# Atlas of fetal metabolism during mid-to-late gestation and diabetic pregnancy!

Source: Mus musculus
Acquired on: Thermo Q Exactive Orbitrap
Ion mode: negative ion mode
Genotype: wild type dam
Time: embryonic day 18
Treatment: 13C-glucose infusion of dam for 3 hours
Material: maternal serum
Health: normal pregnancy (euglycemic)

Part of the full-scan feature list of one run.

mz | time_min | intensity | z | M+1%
213.0330 | 9.48 | 3.2e4 | - | -
313.1969 | 9.48 | 3.0e4 | - | -
434.9971 | 9.48 | 3.0e4 | - | -
369.0039 | 9.48 | 2.6e4 | - | -
552.9331 | 9.48 | 1.5e4 | - | -
431.0142 | 9.53 | 3.2e5 | - | -
449.0247 | 9.53 | 2.1e5 | - | -
152.9846 | 9.53 | 1.1e5 | - | -
182.9341 | 9.53 | 9.6e4 | - | -
135.0436 | 9.53 | 7.2e4 | - | -
244.9633 | 9.53 | 5.9e4 | - | -
80.9636 | 9.53 | 4.1e4 | - | -
499.1030 | 9.58 | 3.7e5 | - | -
607.1305 | 9.58 | 3.2e5 | - | -
605.1389 | 9.64 | 3.9e5 | - | -
351.0135 | 9.64 | 3.6e5 | - | -
352.0131 | 9.64 | 3.5e5 | - | -
123.0262 | 9.69 | 4.6e5 | - | -
203.1023 | 9.69 | 4.3e5 | - | -
87.0303 | 9.69 | 3.5e5 | - | -
583.3199 | 9.69 | 3.1e5 | - | -
145.5184 | 9.69 | 1.9e5 | - | -
100.0387 | 9.74 | 5.3e5 | - | -
215.0660 | 9.74 | 5.2e5 | - | -
157.0602 | 9.74 | 4.9e5 | - | -
157.0965 | 9.74 | 4.8e5 | - | -
217.0817 | 9.74 | 4.3e5 | - | -
102.0179 | 9.74 | 4.2e5 | - | -
73.0213 | 9.74 | 3.7e5 | - | -
245.0770 | 9.74 | 3.6e5 | - | -
129.0652 | 9.74 | 3.2e5 | - | -
75.0071 | 9.74 | 3.1e5 | - | -
141.0653 | 9.74 | 2.9e5 | - | -
582.7979 | 9.74 | 2.7e5 | - | -
159.0759 | 9.74 | 2.4e5 | - | -
98.0230 | 9.74 | 2.3e5 | - | -
636.0836 | 9.74 | 2.2e5 | - | -
228.0742 | 9.74 | 2.2e5 | - | -
171.0758 | 9.74 | 2.2e5 | - | -
233.0765 | 9.74 | 2.1e5 | - | -
229.0450 | 9.74 | 1.9e5 | - | -
223.4853 | 9.74 | 1.7e5 | - | -
235.1690 | 9.74 | 1.6e5 | - | -
182.9881 | 9.74 | 1.4e5 | - | -
88.0358 | 9.74 | 1.3e5 | - | -
145.0197 | 9.79 | 5.0e5 | - | -
159.1122 | 9.79 | 5.0e5 | - | -
185.0553 | 9.79 | 4.5e5 | - | -
123.0558 | 9.79 | 4.1e5 | - | -
347.9997 | 9.79 | 3.7e5 | - | -
640.0899 | 9.79 | 3.1e5 | - | -
201.0502 | 9.79 | 2.6e5 | - | -
84.0075 | 9.79 | 2.5e5 | - | -
132.0467 | 9.79 | 2.4e5 | - | -
199.9677 | 9.79 | 2.1e5 | - | -
243.5063 | 9.79 | 2.1e5 | - | -
583.0135 | 9.79 | 2.0e5 | - | -
247.0556 | 9.79 | 2.0e5 | - | -
249.0715 | 9.79 | 2.0e5 | - | -
123.0064 | 9.79 | 1.9e5 | - | -
115.0258 | 9.79 | 1.5e5 | - | -
477.0743 | 9.83 | 3.2e5 | - | -
173.4953 | 9.83 | 1.8e5 | - | -
118.9969 | 9.93 | 1.1e5 | - | -
897.2402 | 9.99 | 3.1e5 | 1 | 40
92.0329 | 9.99 | 1.1e5 | - | -
76.9685 | 9.99 | 9.9e4 | - | -
96.9757 | 9.99 | 7.0e4 | - | -
431.0144 | 10.04 | 3.8e5 | - | -
449.0248 | 10.04 | 2.9e5 | - | -
703.1302 | 10.04 | 2.2e5 | - | -
201.1343 | 10.04 | 1.7e5 | - | -
391.0636 | 10.04 | 1.4e5 | - | -
182.8967 | 10.04 | 1.1e5 | - | -
190.0343 | 10.04 | 8.2e4 | - | -
502.1689 | 10.04 | 7.8e4 | - | -
501.1184 | 10.04 | 6.4e4 | - | -
473.0317 | 10.04 | 6.3e4 | - | -
112.9593 | 10.04 | 5.7e4 | - | -
632.1699 | 10.04 | 5.3e4 | - | -
233.1534 | 10.04 | 5.1e4 | - | -
719.0965 | 10.04 | 4.3e4 | - | -
80.9636 | 10.04 | 4.3e4 | - | -
182.9960 | 10.04 | 3.4e4 | - | -
184.8929 | 10.04 | 3.4e4 | - | -
143.0697 | 10.04 | 3.2e4 | - | -
131.0333 | 10.04 | 2.7e4 | - | -
134.0159 | 10.04 | 2.6e4 | - | -
94.9689 | 10.04 | 2.5e4 | - | -
165.0388 | 10.10 | 3.0e5 | - | -
313.0028 | 10.10 | 1.3e5 | - | -
329.0374 | 10.10 | 7.8e4 | - | -
627.1358 | 10.10 | 7.6e4 | - | -
725.1123 | 10.10 | 6.3e4 | - | -
239.1388 | 10.10 | 6.2e4 | - | -
661.0934 | 10.10 | 5.8e4 | - | -
390.9792 | 10.10 | 5.5e4 | - | -
112.0500 | 10.10 | 4.0e4 | - | -
73.0279 | 10.10 | 3.3e4 | - | -
643.1022 | 10.10 | 3.3e4 | - | -
281.2475 | 10.10 | 2.3e4 | - | -
96.9426 | 10.10 | 2.0e4 | - | -
96.9932 | 10.10 | 1.7e4 | - | -
411.0405 | 10.15 | 3.8e5 | 1 | 12
335.0459 | 10.15 | 1.8e5 | - | -
433.0228 | 10.15 | 1.1e5 | - | -
236.0223 | 10.15 | 9.1e4 | - | -
525.9400 | 10.15 | 7.1e4 | - | -
467.9559 | 10.15 | 5.8e4 | - | -
103.9973 | 10.15 | 5.7e4 | - | -
170.9953 | 10.15 | 4.9e4 | - | -
530.9982 | 10.15 | 3.9e4 | - | -
182.9452 | 10.15 | 3.2e4 | - | -
282.0062 | 10.15 | 3.1e4 | - | -
249.1486 | 10.15 | 2.4e4 | - | -
195.0497 | 10.15 | 2.1e4 | - | -
98.9722 | 10.15 | 1.9e4 | - | -
119.0333 | 10.15 | 1.7e4 | - | -
611.1417 | 10.21 | 2.0e5 | 1 | 26
174.9453 | 10.21 | 1.9e5 | - | -
194.9448 | 10.21 | 1.9e5 | - | -
118.9499 | 10.21 | 1.2e5 | - | -
216.9270 | 10.21 | 1.1e5 | - | -
182.9378 | 10.21 | 9.9e4 | - | -
308.0562 | 10.21 | 8.5e4 | - | -
158.9423 | 10.21 | 8.3e4 | - | -
122.9659 | 10.21 | 7.7e4 | - | -
176.9344 | 10.21 | 6.9e4 | - | -
172.9564 | 10.21 | 6.6e4 | - | -
254.9118 | 10.21 | 6.4e4 | - | -
136.9605 | 10.21 | 6.3e4 | - | -
427.0038 | 10.21 | 4.1e4 | - | -
182.9788 | 10.21 | 4.0e4 | - | -
206.0452 | 10.21 | 3.8e4 | - | -
198.9527 | 10.21 | 3.7e4 | - | -
250.0357 | 10.21 | 3.3e4 | - | -
180.9506 | 10.21 | 3.1e4 | - | -
140.9765 | 10.21 | 2.8e4 | - | -
89.0411 | 10.21 | 2.6e4 | - | -
166.9557 | 10.21 | 2.4e4 | - | -
142.9792 | 10.21 | 2.0e4 | - | -
351.0554 | 10.27 | 2.9e5 | 1 | 19
216.9174 | 10.27 | 1.8e5 | - | -
411.0303 | 10.27 | 1.6e5 | - | -
270.9242 | 10.27 | 1.3e5 | - | -
175.0231 | 10.27 | 6.7e4 | - | -
186.9635 | 10.27 | 5.8e4 | - | -
200.9849 | 10.27 | 4.9e4 | - | -
433.0105 | 10.27 | 4.8e4 | - | -
257.9907 | 10.27 | 4.7e4 | - | -
135.0435 | 10.27 | 3.6e4 | - | -
365.0168 | 10.27 | 2.8e4 | - | -
210.9709 | 10.27 | 2.8e4 | - | -
261.0008 | 10.27 | 2.3e4 | - | -
365.1182 | 10.32 | 1.4e5 | - | -
508.9970 | 10.32 | 1.3e5 | - | -
96.9327 | 10.32 | 1.2e5 | - | -
158.9328 | 10.32 | 8.6e4 | - | -
166.9736 | 10.32 | 6.1e4 | - | -
98.9652 | 10.32 | 5.7e4 | - | -
272.9132 | 10.32 | 5.4e4 | - | -
463.0850 | 10.32 | 4.1e4 | - | -
218.9428 | 10.32 | 3.9e4 | - | -
296.9204 | 10.32 | 3.8e4 | - | -
306.9965 | 10.32 | 3.0e4 | - | -
358.9539 | 10.32 | 2.1e4 | - | -
282.9517 | 10.32 | 2.0e4 | - | -
194.9154 | 10.38 | 2.4e5 | - | -
194.8554 | 10.38 | 1.9e5 | - | -
96.9496 | 10.38 | 1.3e5 | - | -
264.9414 | 10.38 | 1.1e5 | - | -
525.9299 | 10.38 | 4.2e4 | - | -
184.9879 | 10.38 | 3.4e4 | - | -
488.9522 | 10.38 | 3.3e4 | - | -
426.9947 | 10.38 | 2.9e4 | - | -
606.9643 | 10.38 | 2.6e4 | - | -
358.8661 | 10.38 | 2.6e4 | - | -
216.9437 | 10.38 | 2.3e4 | - | -
622.9314 | 10.38 | 1.6e4 | - | -
194.9564 | 10.44 | 3.4e5 | - | -
138.9690 | 10.44 | 2.3e5 | - | -
96.9328 | 10.44 | 2.3e5 | - | -
232.8819 | 10.44 | 2.2e5 | - | -
307.0770 | 10.44 | 1.9e5 | 1 | 8
96.9616 | 10.44 | 1.7e5 | - | -
96.9713 | 10.44 | 1.0e5 | - | -
194.9621 | 10.44 | 1.0e5 | - | -
79.9554 | 10.44 | 1.0e5 | - | -
405.0437 | 10.44 | 9.6e4 | - | -
198.9177 | 10.44 | 8.3e4 | - | -
96.9459 | 10.44 | 8.1e4 | - | -
194.9123 | 10.44 | 7.6e4 | - | -
252.9135 | 10.44 | 7.1e4 | - | -
338.8528 | 10.44 | 6.4e4 | - | -
194.9059 | 10.44 | 5.8e4 | - | -
96.9521 | 10.44 | 5.7e4 | - | -
218.9118 | 10.44 | 4.6e4 | - | -
90.0261 | 10.44 | 4.4e4 | - | -
217.9075 | 10.44 | 3.8e4 | - | -
175.9357 | 10.44 | 3.6e4 | - | -
352.8695 | 10.44 | 3.4e4 | - | -
280.8895 | 10.44 | 2.4e4 | - | -
726.9142 | 10.44 | 2.3e4 | - | -
205.1584 | 10.44 | 2.2e4 | - | -
156.9252 | 10.44 | 2.1e4 | - | -
213.0769 | 10.44 | 2.0e4 | - | -
633.1726 | 10.44 | 1.9e4 | - | -
216.8973 | 10.44 | 1.8e4 | - | -
236.8918 | 10.44 | 1.6e4 | - | -
96.9479 | 10.49 | 4.8e5 | - | -
96.9835 | 10.49 | 3.9e5 | - | -
254.8930 | 10.49 | 3.8e5 | - | -
292.8937 | 10.49 | 3.5e5 | - | -
97.9578 | 10.49 | 3.4e5 | - | -
98.9626 | 10.49 | 3.2e5 | - | -
176.9154 | 10.49 | 3.2e5 | - | -
412.8414 | 10.49 | 3.1e5 | - | -
434.8233 | 10.49 | 3.0e5 | - | -
369.0037 | 10.49 | 2.9e5 | 1 | 15
96.9620 | 10.49 | 2.6e5 | - | -
218.9036 | 10.49 | 2.4e5 | - | -
316.8711 | 10.49 | 2.3e5 | - | -
96.9694 | 10.49 | 2.2e5 | - | -
406.0133 | 10.49 | 1.8e5 | 1 | 11
330.8492 | 10.49 | 1.6e5 | - | -
254.9026 | 10.49 | 1.3e5 | - | -
503.9802 | 10.49 | 1.3e5 | - | -
96.9341 | 10.49 | 1.2e5 | - | -
96.9633 | 10.49 | 1.1e5 | - | -
236.8824 | 10.49 | 1.1e5 | - | -
183.9975 | 10.49 | 9.9e4 | - | -
183.0291 | 10.49 | 9.1e4 | - | -
466.9700 | 10.49 | 8.4e4 | 1 | 20
450.7973 | 10.49 | 8.3e4 | - | -
198.9258 | 10.49 | 7.1e4 | - | -
96.9534 | 10.49 | 6.5e4 | - | -
97.9626 | 10.49 | 5.8e4 | - | -
374.8415 | 10.49 | 5.7e4 | - | -
428.8157 | 10.49 | 5.6e4 | - | -
436.8187 | 10.49 | 5.0e4 | - | -
414.8371 | 10.49 | 4.6e4 | - | -
256.8891 | 10.49 | 4.3e4 | - | -
276.8747 | 10.49 | 3.7e4 | - | -
315.8742 | 10.49 | 3.7e4 | - | -
196.8924 | 10.49 | 3.6e4 | - | -
367.0086 | 10.49 | 3.5e4 | - | -
178.9110 | 10.49 | 3.3e4 | - | -
623.9299 | 10.49 | 3.3e4 | - | -
316.8795 | 10.49 | 3.2e4 | - | -
272.9036 | 10.49 | 3.1e4 | - | -
197.9212 | 10.49 | 3.0e4 | - | -
332.8455 | 10.49 | 2.9e4 | - | -
368.0075 | 10.49 | 2.8e4 | - | -
261.1485 | 10.49 | 1.8e4 | - | -
586.9193 | 10.49 | 1.7e4 | - | -
396.8234 | 10.49 | 1.6e4 | - | -
336.8572 | 10.55 | 5.1e5 | - | -
194.8955 | 10.55 | 3.2e5 | - | -
182.9352 | 10.55 | 1.2e5 | - | -
456.8053 | 10.55 | 1.2e5 | - | -
352.8310 | 10.55 | 8.0e4 | - | -
184.9657 | 10.55 | 5.0e4 | - | -
525.9611 | 10.55 | 4.5e4 | - | -
374.8516 | 10.55 | 3.2e4 | - | -
442.0148 | 10.55 | 3.1e4 | - | -
474.9212 | 10.55 | 2.9e4 | - | -
180.9412 | 10.55 | 2.3e4 | - | -
216.8742 | 10.55 | 2.2e4 | - | -
234.8786 | 10.55 | 2.2e4 | - | -
275.0161 | 10.55 | 1.9e4 | - | -
118.9404 | 10.60 | 4.7e5 | - | -
130.0210 | 10.60 | 3.3e5 | - | -
85.0278 | 10.60 | 2.2e5 | - | -
176.0178 | 10.60 | 2.0e5 | 1 | 18
308.0467 | 10.60 | 1.5e5 | - | -
131.0243 | 10.60 | 1.2e5 | - | -
238.8901 | 10.60 | 1.2e5 | - | -
132.0278 | 10.60 | 6.2e4 | - | -
134.9143 | 10.60 | 5.3e4 | - | -
258.9906 | 10.60 | 4.3e4 | - | -
184.9326 | 10.60 | 3.8e4 | - | -
394.9651 | 10.60 | 3.8e4 | - | -
427.9937 | 10.60 | 3.8e4 | - | -
86.0311 | 10.60 | 3.5e4 | - | -
358.8390 | 10.60 | 3.2e4 | - | -
136.9509 | 10.60 | 3.2e4 | - | -
120.9362 | 10.60 | 2.5e4 | - | -
254.8643 | 10.60 | 1.9e4 | - | -
288.9859 | 10.66 | 4.1e5 | 1 | 19
216.9170 | 10.66 | 1.8e5 | - | -
158.9328 | 10.66 | 1.0e5 | - | -
313.0639 | 10.66 | 8.6e4 | - | -
411.0299 | 10.66 | 6.3e4 | - | -
362.9175 | 10.66 | 4.8e4 | - | -
158.9422 | 10.66 | 3.6e4 | - | -
310.9677 | 10.72 | 3.6e5 | 1 | 18
372.9688 | 10.72 | 2.0e5 | 1 | 23
113.0135 | 10.72 | 9.0e4 | - | -
162.9562 | 10.72 | 5.9e4 | - | -
371.9727 | 10.72 | 5.5e4 | - | -
128.0701 | 10.72 | 3.1e4 | - | -
173.0338 | 10.72 | 3.0e4 | - | -
326.9416 | 10.72 | 2.9e4 | - | -
384.8990 | 10.72 | 2.5e4 | - | -
113.0227 | 10.72 | 2.1e4 | - | -
170.0807 | 10.72 | 1.7e4 | - | -
191.0303 | 10.77 | 1.6e5 | - | -
115.0020 | 10.77 | 8.8e4 | - | -
228.9740 | 10.77 | 8.1e4 | - | -
505.0908 | 10.77 | 5.4e4 | 1 | 36
169.0105 | 10.77 | 4.6e4 | - | -
330.9511 | 10.77 | 4.0e4 | - | -
166.9738 | 10.77 | 3.8e4 | - | -
311.9806 | 10.77 | 3.6e4 | - | -
362.9276 | 10.77 | 3.4e4 | - | -
483.1073 | 10.77 | 3.2e4 | - | -
312.9413 | 10.77 | 3.2e4 | - | -
232.9867 | 10.77 | 2.9e4 | - | -
374.9570 | 10.77 | 2.9e4 | - | -
450.9458 | 10.77 | 2.8e4 | - | -
324.9171 | 10.77 | 2.8e4 | - | -
128.0099 | 10.77 | 2.0e4 | - | -
430.0178 | 10.77 | 1.9e4 | - | -
622.9602 | 10.77 | 1.8e4 | - | -
116.9055 | 10.77 | 1.4e4 | - | -
87.0070 | 10.83 | 5.0e5 | 1 | 14
112.0104 | 10.83 | 4.4e5 | - | -
294.9920 | 10.83 | 3.9e5 | 1 | 17
267.9609 | 10.83 | 2.3e5 | - | -
408.0366 | 10.83 | 2.1e5 | 1 | 38
619.0350 | 10.83 | 1.5e5 | 1 | 60
427.0083 | 10.83 | 1.4e5 | 1 | 38
421.0007 | 10.83 | 1.3e5 | 1 | 45
217.0143 | 10.83 | 1.2e5 | - | -
192.0124 | 10.83 | 1.1e5 | - | -
503.0035 | 10.83 | 1.1e5 | 1 | 39
192.0302 | 10.83 | 1.1e5 | - | -
478.9586 | 10.83 | 1.0e5 | 1 | 26
293.9960 | 10.83 | 9.2e4 | - | -
402.1055 | 10.83 | 9.0e4 | 1 | 25
147.0282 | 10.83 | 7.8e4 | - | -
524.9859 | 10.83 | 7.7e4 | - | -
338.9871 | 10.83 | 7.3e4 | - | -
114.0171 | 10.83 | 5.9e4 | - | -
407.0032 | 10.83 | 5.0e4 | - | -
456.9771 | 10.83 | 4.9e4 | - | -
425.0012 | 10.83 | 4.7e4 | - | -
250.9852 | 10.83 | 4.0e4 | - | -
507.1550 | 10.83 | 3.9e4 | - | -
406.9904 | 10.83 | 3.9e4 | - | -
95.0046 | 10.83 | 3.7e4 | - | -
616.1135 | 10.83 | 3.7e4 | 1 | 53
184.9510 | 10.83 | 3.6e4 | - | -
481.9687 | 10.83 | 3.4e4 | - | -
84.0201 | 10.83 | 3.4e4 | - | -
448.9901 | 10.83 | 3.1e4 | - | -
603.0659 | 10.83 | 3.0e4 | - | -
500.0817 | 10.83 | 2.9e4 | - | -
619.9894 | 10.83 | 2.8e4 | - | -
526.9479 | 10.83 | 2.6e4 | - | -
228.2035 | 10.83 | 2.6e4 | - | -
130.9969 | 10.83 | 2.6e4 | - | -
154.9969 | 10.83 | 2.6e4 | - | -
442.9823 | 10.83 | 2.4e4 | - | -
216.0188 | 10.83 | 2.3e4 | - | -
288.9952 | 10.83 | 2.3e4 | - | -
220.1457 | 10.83 | 2.1e4 | - | -
185.1534 | 10.83 | 2.1e4 | - | -
143.0109 | 10.83 | 2.0e4 | - | -
500.9402 | 10.83 | 1.9e4 | - | -
641.0158 | 10.83 | 1.9e4 | - | -
341.9971 | 10.83 | 1.5e4 | - | -
191.0374 | 10.88 | 1.8e5 | - | -
191.0014 | 10.88 | 1.7e5 | - | -
191.0527 | 10.88 | 1.5e5 | - | -
175.0233 | 10.88 | 7.3e4 | - | -
182.9815 | 10.88 | 3.4e4 | - | -
216.0103 | 10.88 | 2.6e4 | - | -
102.0625 | 10.88 | 2.3e4 | - | -
526.9913 | 10.88 | 1.6e4 | - | -
310.9771 | 10.94 | 1.8e5 | - | -
234.9823 | 10.94 | 1.6e5 | 1 | 21
189.1233 | 10.94 | 1.3e5 | - | -
191.0908 | 10.94 | 1.2e5 | - | -
424.0879 | 10.94 | 3.4e4 | - | -
312.9836 | 10.94 | 1.9e4 | - | -
332.9589 | 11.00 | 6.7e4 | - | -
182.9472 | 11.00 | 3.4e4 | - | -
166.0497 | 11.00 | 2.7e4 | - | -
250.9562 | 11.00 | 2.6e4 | - | -
367.0714 | 11.00 | 2.3e4 | - | -
345.0897 | 11.00 | 2.1e4 | - | -
347.0661 | 11.00 | 1.9e4 | - | -
411.0409 | 11.00 | 1.8e4 | - | -
384.9094 | 11.00 | 1.8e4 | - | -
131.0809 | 11.06 | 4.6e5 | 1 | 7
251.0402 | 11.06 | 1.2e5 | - | -
182.8981 | 11.06 | 9.7e4 | - | -
182.9556 | 11.06 | 8.2e4 | - | -
171.0733 | 11.06 | 8.1e4 | - | -
